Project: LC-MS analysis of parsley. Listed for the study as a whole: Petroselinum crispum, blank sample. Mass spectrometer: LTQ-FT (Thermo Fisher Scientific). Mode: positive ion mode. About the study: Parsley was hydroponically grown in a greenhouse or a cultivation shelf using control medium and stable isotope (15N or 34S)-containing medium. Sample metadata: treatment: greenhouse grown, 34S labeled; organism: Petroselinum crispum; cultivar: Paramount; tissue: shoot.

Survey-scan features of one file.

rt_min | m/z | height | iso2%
66.53 | 318.3000 | 1.1e5 | -
66.53 | 1018.4952 | 3.3e4 | -
67.10 | 930.4786 | 2.4e4 | 12
67.14 | 957.4428 | 2.4e4 | 14
67.19 | 1356.7783 | 4.2e4 | -
67.19 | 822.4479 | 4.1e4 | -
67.23 | 769.3998 | 3.1e4 | 12
67.27 | 1018.0868 | 3.9e4 | -
67.35 | 1017.0836 | 2.8e4 | -
67.39 | 1017.8356 | 6.2e4 | -
67.39 | 1357.1127 | 2.9e4 | -
67.52 | 1356.1096 | 4.7e4 | -
67.56 | 1017.3343 | 6.1e4 | -
67.60 | 1017.5849 | 6.9e4 | -
67.60 | 1356.4440 | 5.3e4 | -
67.77 | 843.4471 | 2.8e4 | 13
67.81 | 1209.9009 | 6.3e4 | -
67.94 | 1210.1505 | 9.0e4 | -
67.94 | 341.1809 | 2.3e4 | -
67.98 | 183.0863 | 3.0e4 | -
68.01 | 1210.4005 | 9.8e4 | -
68.01 | 1209.6510 | 3.3e4 | -
68.09 | 666.3911 | 4.9e4 | 6
68.13 | 622.3647 | 8.8e4 | 5
68.13 | 1210.9020 | 6.5e4 | -
68.17 | 534.3122 | 9.0e4 | 6
68.17 | 578.3386 | 8.2e4 | 5
68.42 | 402.2335 | 7.9e4 | -
68.46 | 183.0860 | 2.7e4 | -
68.88 | 1002.0348 | 2.4e4 | -
68.92 | 583.2551 | 3.2e4 | -
68.92 | 183.0860 | 3.0e4 | -
68.97 | 1002.2845 | 4.3e4 | -
69.01 | 1002.5345 | 6.4e4 | -
69.39 | 956.4950 | 3.7e4 | 14
69.86 | 579.3161 | 2.5e4 | -
69.90 | 632.3638 | 4.5e4 | -
70.09 | 597.3268 | 2.6e4 | -
70.33 | 550.2580 | 8.3e4 | 3
70.41 | 1092.8175 | 1.1e5 | -
70.41 | 1091.8154 | 6.4e4 | -
70.46 | 228.1958 | 9.5e4 | -
70.46 | 183.0863 | 2.7e4 | -
70.61 | 956.4948 | 3.3e4 | 21
70.72 | 650.3267 | 3.0e4 | -
71.05 | 581.6228 | 2.4e4 | -
71.37 | 583.2545 | 6.1e4 | 5
71.72 | 183.0862 | 2.3e4 | -
71.94 | 526.1909 | 2.4e4 | -
71.97 | 353.2682 | 4.2e4 | -
72.02 | 581.6089 | 2.4e4 | -
72.02 | 526.2156 | 2.4e4 | -
72.02 | 650.0271 | 2.3e4 | -
72.05 | 659.3632 | 9.1e4 | 9
72.05 | 497.3106 | 5.3e4 | -
72.05 | 515.3210 | 3.2e4 | -
72.05 | 183.0863 | 2.6e4 | -
72.05 | 699.3558 | 2.5e4 | -
72.19 | 183.0859 | 2.3e4 | -
72.87 | 432.2380 | 4.1e4 | -
72.91 | 425.1360 | 5.6e4 | 10
72.94 | 795.3354 | 2.5e4 | -
72.98 | 209.0808 | 3.1e4 | -
72.98 | 418.2224 | 2.9e4 | -
73.05 | 266.2325 | 6.2e4 | -
73.12 | 249.2060 | 4.6e4 | -
73.25 | 525.2459 | 4.2e4 | -
73.25 | 613.9172 | 2.3e4 | -
73.28 | 990.5997 | 5.5e4 | 21
73.35 | 995.5548 | 3.4e4 | 24
73.38 | 509.2719 | 4.2e4 | -
73.38 | 581.5622 | 2.7e4 | -
73.38 | 526.1773 | 2.7e4 | -
73.38 | 649.9946 | 2.6e4 | -
73.38 | 649.9766 | 2.3e4 | -
73.42 | 694.4003 | 8.8e4 | -
73.42 | 581.5805 | 6.9e4 | -
73.42 | 526.1928 | 6.6e4 | -
73.42 | 650.0039 | 5.7e4 | -
73.42 | 677.3739 | 5.0e4 | -
73.42 | 480.4389 | 4.8e4 | -
73.42 | 1104.9866 | 3.8e4 | -
73.42 | 736.6624 | 3.6e4 | -
73.42 | 849.9946 | 3.1e4 | -
73.42 | 442.0070 | 3.0e4 | -
73.42 | 356.4579 | 3.0e4 | -
73.42 | 409.2660 | 2.9e4 | -
73.42 | 381.0413 | 2.6e4 | -
73.42 | 334.8556 | 2.3e4 | -
73.45 | 552.5080 | 4.6e4 | -
73.45 | 249.2060 | 3.2e4 | -
73.48 | 253.0795 | 5.4e4 | -
73.51 | 581.5879 | 7.4e4 | -
73.51 | 526.1994 | 7.2e4 | -
73.51 | 650.0129 | 6.9e4 | -
73.51 | 613.9001 | 6.1e4 | -
73.51 | 690.6363 | 5.3e4 | -
73.51 | 480.4442 | 5.0e4 | -
73.51 | 736.6726 | 4.6e4 | -
73.51 | 442.0151 | 3.7e4 | -
73.51 | 480.4501 | 3.1e4 | -
73.51 | 334.8614 | 2.9e4 | -
73.51 | 409.2708 | 2.8e4 | -
73.51 | 356.4666 | 2.8e4 | -
73.51 | 552.5174 | 2.7e4 | -
73.51 | 409.2749 | 2.6e4 | -
73.51 | 502.2861 | 2.6e4 | -
73.51 | 381.0496 | 2.5e4 | -
73.51 | 381.0460 | 2.5e4 | -
73.51 | 1004.5476 | 2.4e4 | -
73.51 | 356.4639 | 2.3e4 | -
73.54 | 581.6123 | 5.9e4 | -
73.54 | 552.5323 | 3.3e4 | -
73.54 | 442.0275 | 2.5e4 | -
73.54 | 334.8707 | 2.5e4 | -
73.54 | 409.2850 | 2.4e4 | -
73.54 | 356.4748 | 2.4e4 | -
73.58 | 581.6038 | 6.2e4 | -
73.58 | 526.2151 | 5.9e4 | -
73.58 | 650.0240 | 5.8e4 | -
73.58 | 526.2215 | 5.4e4 | -
73.58 | 650.0346 | 4.9e4 | -
73.58 | 613.9133 | 4.8e4 | -
73.58 | 253.0798 | 4.7e4 | -
73.58 | 613.9230 | 4.5e4 | -
73.58 | 690.6578 | 4.3e4 | -
73.58 | 552.5241 | 4.2e4 | -
73.58 | 480.4554 | 4.1e4 | -
73.58 | 480.4626 | 4.1e4 | -
73.58 | 1381.2691 | 3.6e4 | -
73.58 | 581.5966 | 3.4e4 | -
73.58 | 526.2061 | 3.2e4 | -
73.58 | 850.0212 | 2.8e4 | -
73.58 | 442.0217 | 2.6e4 | -
73.58 | 409.2797 | 2.3e4 | -
73.61 | 812.4848 | 5.3e4 | 14
73.61 | 526.2101 | 3.8e4 | -
73.61 | 736.7047 | 2.8e4 | -
73.61 | 736.6870 | 2.8e4 | -
73.61 | 480.4707 | 2.7e4 | -
73.61 | 690.6465 | 2.6e4 | -
73.65 | 526.2313 | 4.1e4 | -
73.68 | 511.2587 | 3.0e4 | -
73.68 | 259.1802 | 2.7e4 | -
73.68 | 581.6337 | 2.5e4 | -
73.71 | 476.2768 | 6.2e4 | -
74.13 | 277.1797 | 2.7e4 | -
74.13 | 689.3955 | 2.6e4 | -
74.13 | 183.0860 | 2.5e4 | -
74.37 | 517.3535 | 3.5e4 | -
74.37 | 504.3167 | 2.5e4 | -
74.40 | 645.3694 | 4.4e4 | -
74.40 | 680.3861 | 2.4e4 | 9
74.58 | 183.0859 | 2.6e4 | -
74.73 | 601.3437 | 5.9e4 | 6
75.01 | 613.2837 | 2.6e4 | 14
75.05 | 557.3172 | 6.5e4 | 7
75.26 | 317.1017 | 2.4e4 | -
75.30 | 615.4044 | 3.2e4 | 9
75.37 | 518.3241 | 9.8e4 | 4
75.40 | 513.2910 | 7.9e4 | 8
75.43 | 569.2575 | 3.1e4 | 14
75.50 | 581.5864 | 2.9e4 | -
75.50 | 650.0060 | 2.5e4 | -
75.53 | 581.6102 | 2.4e4 | -
75.53 | 526.2195 | 2.4e4 | -
75.57 | 287.0832 | 3.0e4 | -
75.60 | 477.6058 | 4.9e4 | -
75.60 | 613.9049 | 3.1e4 | -
75.60 | 334.1284 | 3.0e4 | -
75.67 | 581.5923 | 5.8e4 | -
75.67 | 526.2024 | 5.2e4 | -
75.67 | 552.5113 | 3.4e4 | -
75.70 | 735.1911 | 7.9e4 | -
75.70 | 581.5814 | 4.6e4 | -
75.70 | 650.0007 | 4.1e4 | -
75.70 | 526.1876 | 3.8e4 | -
75.70 | 478.1081 | 3.6e4 | -
75.70 | 690.6237 | 3.4e4 | -
75.70 | 552.5030 | 2.8e4 | -
75.70 | 355.0775 | 2.7e4 | -
75.74 | 590.2019 | 1.1e5 | 7
75.74 | 600.1352 | 9.7e4 | -
75.74 | 505.2996 | 4.8e4 | -
75.74 | 623.1352 | 3.6e4 | -
75.74 | 328.1174 | 3.0e4 | -
75.74 | 878.2323 | 2.6e4 | -
75.77 | 509.2573 | 8.2e4 | -
75.77 | 525.2312 | 8.0e4 | -
75.77 | 613.8989 | 4.5e4 | -
75.77 | 526.1944 | 4.0e4 | -
75.77 | 504.2914 | 4.0e4 | -
75.77 | 220.1694 | 3.7e4 | -
75.77 | 622.6339 | 2.8e4 | -
75.77 | 850.0050 | 2.6e4 | -
75.80 | 477.6062 | 6.3e4 | -
75.80 | 581.6094 | 5.9e4 | -
75.80 | 592.1488 | 5.8e4 | -
75.80 | 526.2193 | 5.4e4 | -
75.80 | 650.0278 | 5.3e4 | -
75.80 | 613.9189 | 4.4e4 | -
75.80 | 480.4605 | 4.1e4 | -
75.80 | 690.6552 | 4.0e4 | -
75.80 | 552.5289 | 3.7e4 | -
75.80 | 1381.2607 | 3.2e4 | -
75.80 | 356.4724 | 2.6e4 | -
75.84 | 469.2646 | 1.0e5 | 5
75.84 | 650.0131 | 5.3e4 | -
75.84 | 220.1685 | 3.9e4 | -
75.84 | 613.8895 | 3.9e4 | -
75.84 | 736.1941 | 3.9e4 | -
75.84 | 480.4473 | 3.7e4 | -
75.84 | 736.6787 | 3.6e4 | -
75.84 | 1381.2216 | 3.5e4 | -
75.84 | 1104.9917 | 2.9e4 | -
75.84 | 480.4359 | 2.6e4 | -
75.84 | 789.2941 | 2.6e4 | -
75.84 | 203.0338 | 2.4e4 | -
75.84 | 442.0125 | 2.3e4 | -
75.87 | 535.1961 | 1.2e5 | -
75.87 | 526.2096 | 4.2e4 | -
75.87 | 487.2753 | 3.8e4 | -
75.87 | 517.1857 | 3.6e4 | -
75.87 | 552.5189 | 2.8e4 | -
75.87 | 480.4399 | 2.8e4 | -
75.90 | 220.1695 | 8.7e4 | -
75.90 | 665.3509 | 5.1e4 | -
75.90 | 581.6015 | 4.3e4 | -
75.90 | 681.3246 | 3.7e4 | -
75.96 | 183.0863 | 2.8e4 | -
76.00 | 625.3583 | 4.5e4 | -
76.00 | 608.3510 | 3.5e4 | -
76.03 | 678.4057 | 2.4e4 | -
76.06 | 526.1839 | 2.8e4 | -
76.06 | 649.9894 | 2.6e4 | -
76.06 | 613.8780 | 2.4e4 | -
76.09 | 607.3477 | 8.5e4 | -
76.13 | 613.8987 | 2.3e4 | -
76.19 | 183.0861 | 2.4e4 | -
76.23 | 425.2384 | 8.6e4 | 4
76.23 | 443.2490 | 4.1e4 | 8
76.26 | 461.2743 | 4.8e4 | 21
76.26 | 460.2667 | 3.2e4 | -
76.26 | 481.2050 | 2.3e4 | -
76.30 | 696.4162 | 1.1e5 | 8
76.30 | 679.3897 | 6.7e4 | 10
76.33 | 183.0863 | 2.5e4 | -
76.43 | 526.2064 | 3.4e4 | -
76.43 | 650.0180 | 2.8e4 | -
76.49 | 183.0862 | 2.6e4 | -
76.49 | 613.9080 | 2.6e4 | -
76.52 | 581.6110 | 4.2e4 | -
76.52 | 526.2210 | 4.0e4 | -
76.52 | 552.5318 | 2.4e4 | -
76.56 | 220.1665 | 4.5e4 | -
76.59 | 581.5819 | 4.7e4 | -
76.59 | 526.1967 | 4.4e4 | -
76.59 | 650.0078 | 4.0e4 | -
76.59 | 480.4418 | 3.3e4 | -
76.59 | 552.5042 | 2.8e4 | -
76.62 | 581.5740 | 4.1e4 | -
76.62 | 613.8885 | 3.4e4 | -
76.62 | 261.1959 | 3.0e4 | -
76.62 | 480.4316 | 2.7e4 | -
76.62 | 690.6217 | 2.7e4 | -
76.62 | 736.6616 | 2.7e4 | -
76.66 | 526.1887 | 3.6e4 | -
76.66 | 649.9956 | 3.5e4 | -
76.69 | 381.2121 | 3.9e4 | -
76.72 | 221.1730 | 1.1e5 | -
76.72 | 581.5891 | 3.2e4 | -
76.76 | 581.6057 | 2.9e4 | -
76.76 | 526.2164 | 2.8e4 | -
76.76 | 183.0862 | 2.4e4 | -
76.79 | 399.2226 | 2.6e4 | -
77.02 | 186.1846 | 2.4e4 | -
77.16 | 186.1850 | 4.8e4 | -
77.16 | 186.1849 | 3.5e4 | -
77.27 | 186.1852 | 4.0e4 | -
77.30 | 489.2844 | 5.3e4 | -
77.30 | 355.1965 | 2.6e4 | -
77.34 | 372.2230 | 5.4e4 | -
77.34 | 183.0858 | 2.4e4 | -
77.34 | 524.3218 | 2.4e4 | -
77.51 | 1107.0764 | 2.8e4 | -
77.56 | 253.0858 | 2.9e4 | -
77.56 | 1475.0980 | 2.3e4 | -
77.60 | 183.0863 | 3.3e4 | -
77.60 | 1102.7617 | 3.1e4 | -
77.64 | 1470.7583 | 9.7e4 | -
77.64 | 1469.4215 | 5.7e4 | -
77.78 | 209.1167 | 2.3e4 | -
77.85 | 273.1960 | 1.0e5 | -
77.85 | 696.4161 | 3.4e4 | -
77.88 | 506.3319 | 1.1e5 | -
77.92 | 471.2949 | 4.1e4 | -
77.92 | 194.0929 | 3.9e4 | -
77.92 | 327.2528 | 2.6e4 | -
77.98 | 489.3054 | 3.2e4 | -
78.02 | 736.6514 | 2.5e4 | -
78.09 | 581.5907 | 5.3e4 | -
78.09 | 650.0129 | 5.1e4 | -
78.09 | 526.2025 | 4.7e4 | -
78.09 | 613.9012 | 4.0e4 | -
78.09 | 690.6369 | 3.6e4 | -
78.09 | 480.4445 | 3.6e4 | -
78.09 | 736.6784 | 3.4e4 | -
78.12 | 183.0863 | 2.3e4 | -
78.16 | 526.1950 | 4.8e4 | -
78.16 | 613.8903 | 3.9e4 | -
78.16 | 649.9983 | 3.1e4 | -
78.16 | 736.6670 | 3.1e4 | -
78.16 | 480.4378 | 2.3e4 | -
78.16 | 690.6225 | 2.3e4 | -
78.19 | 581.5829 | 5.1e4 | -
78.19 | 650.0056 | 4.5e4 | -
78.19 | 690.6302 | 3.3e4 | -
78.19 | 552.5045 | 3.1e4 | -
78.19 | 1381.2080 | 2.7e4 | -
78.22 | 581.5741 | 4.6e4 | -
78.22 | 526.1874 | 4.1e4 | -
78.22 | 649.9874 | 3.8e4 | -
78.22 | 613.8808 | 3.6e4 | -
78.22 | 690.6117 | 2.9e4 | -
78.29 | 581.5993 | 4.9e4 | -
78.29 | 526.2096 | 4.7e4 | -
78.29 | 650.0201 | 4.1e4 | -
78.29 | 581.5868 | 3.9e4 | -
78.29 | 613.9093 | 3.7e4 | -
78.29 | 526.1993 | 3.2e4 | -
78.29 | 552.5078 | 2.6e4 | -
78.33 | 478.2833 | 4.2e4 | -
78.33 | 480.4547 | 3.5e4 | -
78.33 | 690.6456 | 3.3e4 | -
78.39 | 581.5653 | 3.0e4 | -
78.39 | 526.1797 | 3.0e4 | -
78.39 | 613.8737 | 2.5e4 | -
78.52 | 287.0912 | 2.7e4 | -
78.55 | 440.2768 | 2.4e4 | -
78.62 | 342.2141 | 4.9e4 | -
78.66 | 209.1174 | 4.9e4 | -
78.76 | 739.4181 | 8.3e4 | 13
78.76 | 734.4626 | 3.9e4 | 11
78.80 | 381.2035 | 7.7e4 | -
78.80 | 397.1775 | 3.5e4 | 12
78.87 | 357.2059 | 4.0e4 | 7
78.90 | 183.0859 | 2.5e4 | -
79.34 | 374.3627 | 2.3e4 | -
79.42 | 637.3795 | 6.4e4 | 7
79.42 | 493.3371 | 2.9e4 | -
79.42 | 475.3266 | 2.5e4 | -
79.42 | 331.2843 | 2.4e4 | -
79.53 | 1132.6761 | 3.1e4 | 22
79.60 | 955.5797 | 4.0e4 | 10
79.78 | 183.0865 | 2.3e4 | -
79.85 | 183.0862 | 2.6e4 | -
80.14 | 234.1851 | 3.4e4 | -
80.39 | 235.1881 | 6.3e4 | -
80.46 | 467.3630 | 1.2e5 | 6
80.67 | 183.0858 | 2.5e4 | -
80.98 | 482.3241 | 3.5e4 | -
81.02 | 327.2318 | 2.8e4 | -
81.05 | 353.2684 | 1.2e5 | -
81.05 | 515.3214 | 6.6e4 | 4
81.05 | 537.3034 | 2.4e4 | -
81.16 | 327.2317 | 3.1e4 | -
81.30 | 672.4163 | 5.4e4 | 6
81.30 | 655.3898 | 2.3e4 | 13
81.34 | 200.2009 | 2.8e4 | -
81.37 | 476.2523 | 6.3e4 | 11
81.94 | 1039.6740 | 9.3e4 | 18
81.94 | 520.3284 | 6.7e4 | 6
81.94 | 520.3518 | 2.5e4 | -
81.97 | 183.0863 | 2.8e4 | -
82.08 | 353.2685 | 2.7e4 | -
82.08 | 581.6051 | 2.5e4 | -
82.08 | 526.2162 | 2.4e4 | -
82.13 | 193.0855 | 3.2e4 | -
82.13 | 204.1018 | 2.8e4 | -
82.17 | 581.5943 | 2.8e4 | -
82.17 | 650.0138 | 2.6e4 | -
82.17 | 526.2015 | 2.6e4 | -
82.17 | 183.0863 | 2.4e4 | -
82.20 | 581.6209 | 2.9e4 | -
82.20 | 526.2299 | 2.6e4 | -
82.20 | 204.1009 | 2.6e4 | -
82.20 | 650.0429 | 2.4e4 | -
82.24 | 532.3479 | 8.7e4 | -
82.24 | 515.3214 | 7.2e4 | 5
82.24 | 353.2685 | 5.6e4 | -
82.24 | 581.6145 | 2.7e4 | -
82.24 | 526.2241 | 2.6e4 | -
82.24 | 650.0337 | 2.4e4 | -
82.27 | 204.1019 | 5.7e4 | -
82.27 | 193.0858 | 4.8e4 | -
82.27 | 341.2506 | 2.4e4 | -
82.31 | 517.1855 | 7.0e4 | 7
82.39 | 786.4256 | 6.5e4 | -
82.39 | 784.4300 | 3.1e4 | -
82.39 | 1136.3241 | 2.9e4 | -
